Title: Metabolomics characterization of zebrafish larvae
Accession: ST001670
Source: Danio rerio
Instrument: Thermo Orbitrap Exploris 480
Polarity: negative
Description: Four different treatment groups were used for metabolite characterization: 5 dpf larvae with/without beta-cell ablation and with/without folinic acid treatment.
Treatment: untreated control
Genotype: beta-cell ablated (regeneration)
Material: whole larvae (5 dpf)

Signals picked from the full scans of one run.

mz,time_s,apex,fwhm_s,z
127.001,641,5.6e5,11,-
133.014,641,4.9e5,39,-
191.020,641,3.5e5,45,-
134.047,641,1.2e5,85,-
156.997,641,1.2e5,121,-
221.031,641,6.6e4,37,-
112.052,642,1.4e5,130,-
252.988,642,8.6e4,23,-
85.004,643,5.0e5,48,-
101.024,643,1.8e5,48,-
102.020,643,8.7e4,36,-
271.999,643,7.7e4,26,-
202.091,643,6.4e4,9,-
94.981,644,2.3e5,8,-
270.003,644,1.8e5,29,-
323.146,644,6.9e4,9,-
147.030,645,1.2e5,41,-
255.108,645,1.2e5,16,-
127.001,646,5.1e5,66,-
112.986,646,3.8e5,13,-
183.113,646,2.7e5,11,-
104.043,646,1.9e5,68,-
89.024,646,1.6e5,15,-
187.120,646,1.6e5,9,1
227.005,646,1.4e5,63,-
137.028,646,1.3e5,39,-
87.009,647,1.1e5,147,-
140.986,648,2.5e5,18,-
115.040,650,1.7e5,44,-
173.958,650,1.2e5,61,-
96.970,651,6.1e5,4,-
112.986,651,3.9e5,3,-
120.032,651,2.5e5,12,-
94.981,651,2.4e5,4,-
93.021,651,1.5e5,74,-
103.015,651,1.2e5,61,-
85.030,651,6.5e4,35,-
121.029,652,3.8e5,26,-
117.046,652,1.2e5,44,-
151.040,652,7.0e4,147,-
166.984,653,2.1e5,68,-
140.986,655,2.2e5,84,-
156.001,655,1.0e5,98,-
94.981,656,2.3e5,9,-
250.982,656,6.2e4,53,-
174.954,656,1.0e5,66,-
129.056,656,8.9e4,147,-
232.979,657,2.6e5,71,-
232.925,657,1.6e5,65,-
154.947,657,1.3e5,66,-
112.986,661,3.9e5,11,-
202.091,661,6.0e4,6,-
218.964,661,7.1e4,63,-
99.009,662,6.4e4,120,-
94.981,664,1.9e5,6,-
89.024,666,1.7e5,48,-
83.025,667,1.2e5,15,-
121.029,669,3.6e5,57,-
112.986,669,3.5e5,11,-
210.932,671,9.2e4,74,-
135.045,671,7.0e4,47,-
112.986,675,3.3e5,5,-
83.025,675,1.1e5,11,-
71.014,676,6.1e4,147,-
185.028,677,4.1e5,88,-
208.935,677,2.0e5,80,-
120.032,678,2.4e5,22,-
117.046,680,1.2e5,104,1
112.986,680,3.4e5,5,-
111.020,681,6.7e4,147,-
202.091,684,6.1e4,11,-
101.024,685,1.6e5,13,-
95.025,685,9.5e4,149,-
99.006,686,1.1e5,104,-
135.045,686,7.8e4,19,-
112.986,687,3.3e5,7,-
102.020,691,1.0e5,85,-
103.043,691,6.1e4,8,-
202.091,691,6.0e4,9,-
85.004,692,4.6e5,11,-
85.004,695,4.7e5,6,1
112.986,695,3.5e5,12,-
83.025,695,1.3e5,92,-
256.236,696,6.2e4,44,-
120.032,699,1.4e5,3,-
120.032,701,2.3e5,7,-
89.024,701,1.5e5,7,-
96.970,703,4.2e5,7,-
85.004,703,4.2e5,6,-
112.986,704,3.5e5,5,-
314.930,704,8.7e4,94,-
117.929,705,9.4e4,63,-
126.965,707,3.2e5,92,-
202.091,707,6.7e4,11,-
255.233,707,2.6e5,148,-
103.044,707,6.4e4,4,-
273.883,709,9.1e4,72,-
195.906,710,3.1e5,76,-
97.041,710,9.3e4,82,-
272.883,711,3.7e5,78,-
182.989,711,1.4e5,57,-
192.911,711,1.2e5,74,-
196.903,711,1.0e5,74,-
236.953,712,4.3e5,90,-
94.981,715,1.6e5,41,-
96.970,716,4.3e5,11,-
101.024,716,1.8e5,25,-
283.264,719,1.1e5,147,-
85.004,719,4.3e5,18,-
202.090,719,6.8e4,19,-
103.015,722,9.3e4,29,-
237.953,722,7.5e4,75,-
74.025,725,6.7e4,42,-
104.043,725,2.1e5,39,-
134.047,725,9.2e4,27,-
98.972,727,7.5e4,18,-
85.004,728,4.2e5,6,-
124.002,728,2.3e5,75,-
96.970,728,4.7e5,7,-
126.965,728,3.0e5,8,-
121.029,730,3.5e5,52,-
105.019,730,1.3e5,147,-
89.024,731,1.6e5,44,-
299.006,731,1.0e5,58,-
103.015,731,9.1e4,13,-
223.020,732,1.1e5,147,-
120.032,733,2.3e5,11,-
145.098,733,6.0e4,18,-
215.960,733,9.5e4,17,-
169.995,734,6.9e4,46,-
127.001,735,5.3e5,39,-
185.043,735,6.7e4,67,-
184.010,736,4.3e5,49,-
85.004,736,3.9e5,11,1
186.008,736,6.8e4,51,-
143.916,740,2.2e5,17,-
176.936,742,2.6e5,57,-
135.045,742,6.1e4,50,-
116.929,742,3.5e5,14,-
187.010,742,2.5e5,58,-
85.004,744,3.5e5,15,-
283.029,746,6.3e4,39,-
238.870,747,5.0e5,41,-
127.001,750,4.7e5,29,-
126.965,750,3.4e5,24,-
240.871,750,6.3e5,43,-
234.872,750,3.9e5,42,-
239.871,750,2.7e5,41,-
156.895,750,1.6e5,42,-
161.894,750,1.0e5,41,-
273.891,750,9.8e4,44,-
202.987,751,4.0e5,57,-
96.970,751,3.5e5,2,-
162.893,751,2.5e5,43,-
158.893,751,1.0e5,42,-
160.893,753,1.8e5,44,-
97.041,753,7.7e4,48,-
96.970,754,4.0e5,5,-
159.894,754,1.7e5,43,-
174.992,754,7.8e4,61,-
116.929,755,3.7e5,8,-
242.873,755,2.6e5,42,-
104.043,756,1.8e5,40,-
85.004,756,3.1e5,6,-
120.032,756,2.2e5,25,-
135.042,756,6.6e4,8,-
202.091,756,6.1e4,13,-
237.871,759,3.9e5,42,-
112.986,760,2.7e5,5,-
89.024,760,1.6e5,22,-
218.006,760,1.2e5,55,1
232.976,760,1.1e5,19,-
94.981,760,1.1e5,32,-
157.087,760,1.2e5,147,-
116.929,761,3.5e5,5,-
101.024,761,1.8e5,39,-
91.004,761,8.8e4,135,-
96.970,763,4.1e5,18,-
236.870,763,2.4e5,42,-
75.009,763,9.9e4,13,-
85.004,765,2.2e5,7,-
112.986,765,2.7e5,7,-
89.024,771,1.6e5,10,-
202.090,771,6.9e4,13,-
120.032,771,2.2e5,6,1
85.004,772,2.4e5,7,-
112.052,774,1.2e5,19,-
80.002,774,6.3e4,33,-
116.929,774,5.7e5,13,-
273.883,775,6.1e4,20,-
85.004,776,1.9e5,6,-
75.009,777,1.0e5,9,-
272.883,778,3.0e5,20,-
236.953,778,2.5e5,21,-
182.989,778,1.0e5,28,-
196.903,778,9.9e4,19,-
195.906,779,2.9e5,20,1
171.103,779,1.2e5,145,-
192.911,779,9.2e4,18,-
126.965,780,4.8e5,4,-
147.019,780,8.6e4,34,-
162.982,780,7.8e4,149,-
120.032,780,2.5e5,11,1
93.021,781,1.3e5,20,-
120.032,788,1.8e5,4,-
126.965,791,3.8e5,13,-
120.032,791,1.9e5,3,-
93.021,791,1.2e5,8,-
120.032,796,2.3e5,4,-
93.021,796,1.3e5,22,-
120.032,798,1.7e5,5,-
126.965,806,4.5e5,14,-
120.032,806,2.5e5,7,-
80.002,806,7.2e4,19,-
93.021,807,8.9e4,4,-
147.959,813,1.9e5,154,-
120.032,813,1.7e5,7,-
126.965,816,5.6e5,50,-
120.032,816,2.2e5,7,-
202.069,816,6.4e4,23,-
93.021,821,1.0e5,7,-
120.032,830,1.8e5,8,-
120.032,836,2.2e5,10,-
120.032,846,1.8e5,6,-
93.021,846,9.4e4,12,-
120.032,852,1.8e5,8,-
120.032,856,1.9e5,8,-
93.021,856,9.5e4,13,-
126.965,864,4.3e5,12,-
120.032,867,1.8e5,6,-
120.032,876,1.8e5,4,-
93.021,876,1.0e5,26,-
120.032,881,2.3e5,6,-
126.965,886,5.3e5,14,-
120.032,886,2.1e5,4,-
120.032,892,1.7e5,5,-
120.032,896,1.9e5,3,-
126.965,896,4.8e5,5,-
126.965,900,5.1e5,2,-
120.032,901,2.4e5,7,-
93.021,901,1.1e5,5,-
80.002,901,6.9e4,27,-
93.021,906,9.0e4,4,-
126.965,916,4.0e5,19,-
147.959,916,1.5e5,60,-
120.032,917,1.9e5,16,-
93.021,917,9.3e4,12,-
120.032,921,1.8e5,6,-
120.032,931,1.9e5,8,-
93.021,933,7.4e4,3,-
93.021,936,9.1e4,5,-
93.021,941,8.4e4,4,-
126.965,949,3.7e5,17,-
93.021,955,8.1e4,8,-
126.965,957,3.4e5,3,-
120.032,957,1.8e5,4,-
93.021,961,8.4e4,5,-
126.965,966,3.7e5,8,-
120.032,966,2.2e5,10,-
93.021,966,1.1e5,11,-
80.002,966,6.8e4,42,-
126.965,971,3.1e5,5,-
120.032,971,1.8e5,6,-
120.032,977,2.1e5,7,-
126.965,981,4.1e5,11,-
120.032,986,2.1e5,14,-
93.021,986,1.0e5,17,-
126.965,994,3.0e5,6,-
120.032,999,1.7e5,7,-
126.965,1001,3.5e5,14,-
120.032,1009,1.6e5,6,-
126.965,1014,3.4e5,3,-
93.021,1015,8.6e4,11,-
